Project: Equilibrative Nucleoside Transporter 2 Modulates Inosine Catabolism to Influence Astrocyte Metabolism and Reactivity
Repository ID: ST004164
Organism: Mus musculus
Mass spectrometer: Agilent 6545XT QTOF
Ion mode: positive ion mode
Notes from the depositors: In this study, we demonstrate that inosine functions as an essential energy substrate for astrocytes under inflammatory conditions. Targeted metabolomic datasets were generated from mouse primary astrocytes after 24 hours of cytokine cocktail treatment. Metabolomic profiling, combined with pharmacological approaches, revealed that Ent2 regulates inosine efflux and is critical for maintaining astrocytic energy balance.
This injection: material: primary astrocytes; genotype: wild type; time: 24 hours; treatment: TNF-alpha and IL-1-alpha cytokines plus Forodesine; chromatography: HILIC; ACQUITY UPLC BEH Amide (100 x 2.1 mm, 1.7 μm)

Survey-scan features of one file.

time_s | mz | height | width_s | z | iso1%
346 | 451.141 | 1.0e3 | 5 | - | -
346 | 357.961 | 6.2e2 | 7 | - | -
346 | 162.955 | 4.8e2 | 7 | - | -
346 | 102.091 | 4.7e2 | 6 | - | -
346 | 469.151 | 4.3e2 | 4 | - | -
346 | 304.096 | 8.0e2 | 10 | - | -
346 | 604.256 | 4.4e2 | 3 | - | -
347 | 771.630 | 6.6e2 | 2 | - | -
347 | 771.880 | 6.4e2 | 3 | - | -
347 | 1028.504 | 6.1e2 | 2 | - | -
347 | 207.059 | 5.3e2 | 8 | - | -
347 | 1028.836 | 4.9e2 | 2 | - | -
347 | 158.950 | 4.6e2 | 9 | - | -
349 | 290.146 | 3.8e2 | 3 | - | -
349 | 111.080 | 4.2e2 | 5 | - | -
350 | 726.150 | 1.4e3 | 3 | - | -
350 | 338.075 | 1.4e3 | 3 | - | -
350 | 153.138 | 3.7e2 | 9 | - | -
351 | 115.123 | 9.3e2 | 6 | - | -
351 | 743.084 | 7.8e2 | 5 | 3 | 114
351 | 59.060 | 4.6e2 | 7 | - | -
351 | 103.955 | 4.6e2 | 5 | - | -
351 | 116.070 | 6.0e2 | 5 | - | -
351 | 196.877 | 5.7e2 | 5 | - | -
351 | 174.896 | 4.9e2 | 6 | - | -
351 | 212.851 | 4.3e2 | 5 | - | -
351 | 70.065 | 3.6e2 | 3 | - | -
351 | 109.075 | 3.0e2 | 7 | - | -
352 | 103.086 | 4.8e2 | 19 | - | -
352 | 112.112 | 3.9e2 | 4 | - | -
352 | 109.064 | 3.9e2 | 7 | - | -
352 | 139.051 | 3.3e2 | 2 | - | -
352 | 140.126 | 3.0e2 | 3 | - | -
352 | 125.107 | 7.7e2 | 2 | - | -
352 | 104.071 | 3.4e2 | 4 | - | -
353 | 405.008 | 8.2e2 | 2 | - | -
353 | 712.188 | 4.6e2 | 2 | - | -
353 | 127.004 | 3.1e2 | 3 | - | -
354 | 322.076 | 5.3e2 | 3 | - | -
354 | 344.057 | 5.3e2 | 2 | - | -
